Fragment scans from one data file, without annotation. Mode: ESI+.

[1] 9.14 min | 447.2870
peak_list <- data.frame(mz_values = c(102.035, 110.891, 111.037, 111.043, 113.035, 114.019, 115.018, 116.018, 123.051, 133.087, 134.099, 155.103, 158.082, 174.112, 184.067, 195.121, 228.088, 243.214, 321.221, 335.265, 382.184, 447.291),
  intensity_values = c(68, 3, 3, 4, 3, 4, 2, 7, 6, 6, 3, 3, 2, 2, 3, 3, 2, 5, 2, 2, 2, 100))

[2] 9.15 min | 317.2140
peak_list <- data.frame(mz_values = c(101.012, 102.011, 102.033, 102.038, 103.056, 104.029, 105.072, 110.021, 111.021, 112.020, 117.071, 119.087, 123.080, 129.070, 137.096, 142.078, 165.072, 169.102, 172.090, 185.097, 196.088),
  intensity_values = c(14, 10, 23, 11, 10, 8, 22, 55, 100, 45, 14, 26, 10, 15, 9, 12, 9, 8, 8, 11, 8))

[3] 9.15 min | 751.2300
peak_list <- data.frame(mz_values = c(511.141, 553.153, 571.161, 613.172, 631.184, 632.186, 633.190, 673.194, 674.197, 675.199, 678.193, 691.204, 692.208, 693.212, 751.225),
  intensity_values = c(14, 4, 11, 7, 100, 38, 7, 41, 18, 6, 5, 27, 14, 5, 7))

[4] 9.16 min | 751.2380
peak_list <- data.frame(mz_values = c(102.036, 110.022, 111.022, 112.016, 112.022, 511.148, 631.192, 632.194, 673.203, 674.208, 675.209, 691.214, 692.217, 693.218, 694.225, 733.224, 734.226, 751.237),
  intensity_values = c(2, 3, 10, 1, 2, 1, 7, 2, 17, 8, 2, 40, 19, 4, 1, 11, 4, 100))

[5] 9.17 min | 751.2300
peak_list <- data.frame(mz_values = c(511.150, 512.154, 553.161, 571.173, 572.176, 589.183, 613.184, 614.186, 631.195, 632.199, 633.201, 673.207, 674.210, 675.212, 678.204, 691.218, 692.221, 693.224, 751.240),
  intensity_values = c(15, 5, 3, 13, 4, 4, 8, 3, 100, 40, 11, 45, 20, 5, 3, 31, 14, 4, 10))

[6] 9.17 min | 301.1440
peak_list <- data.frame(mz_values = c(105.072, 121.066, 121.103, 131.085, 133.106, 137.134, 138.053, 147.082, 148.012, 150.138, 155.089, 180.100, 185.117, 194.030, 205.070, 215.008, 231.036, 246.174, 247.965, 273.234, 274.072, 275.082),
  intensity_values = c(47, 92, 74, 82, 100, 67, 47, 51, 76, 55, 65, 57, 61, 49, 86, 47, 51, 47, 49, 61, 69, 78))

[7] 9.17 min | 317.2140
peak_list <- data.frame(mz_values = c(123.120, 140.991, 166.099, 188.155, 193.089, 203.110, 219.993, 271.212, 276.058, 276.079, 277.064, 278.054, 279.057, 281.195, 296.046, 298.929, 299.207, 300.209, 301.154, 301.218, 303.248, 317.216),
  intensity_values = c(2, 1, 1, 1, 1, 1, 1, 1, 2, 1, 1, 2, 1, 3, 1, 1, 22, 6, 1, 1, 1, 100))

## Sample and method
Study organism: Fungi
Acquired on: Xevo G2-S QTof
Method: Xevo G2-S QTof, reverse phase C18, ESI positive
Extract: ethyl acetate (100%), C18 solid phase extraction
Material: fungal culture extract
Medium: solid medium
Title: Fungi from Brazilian Amazon
Accession: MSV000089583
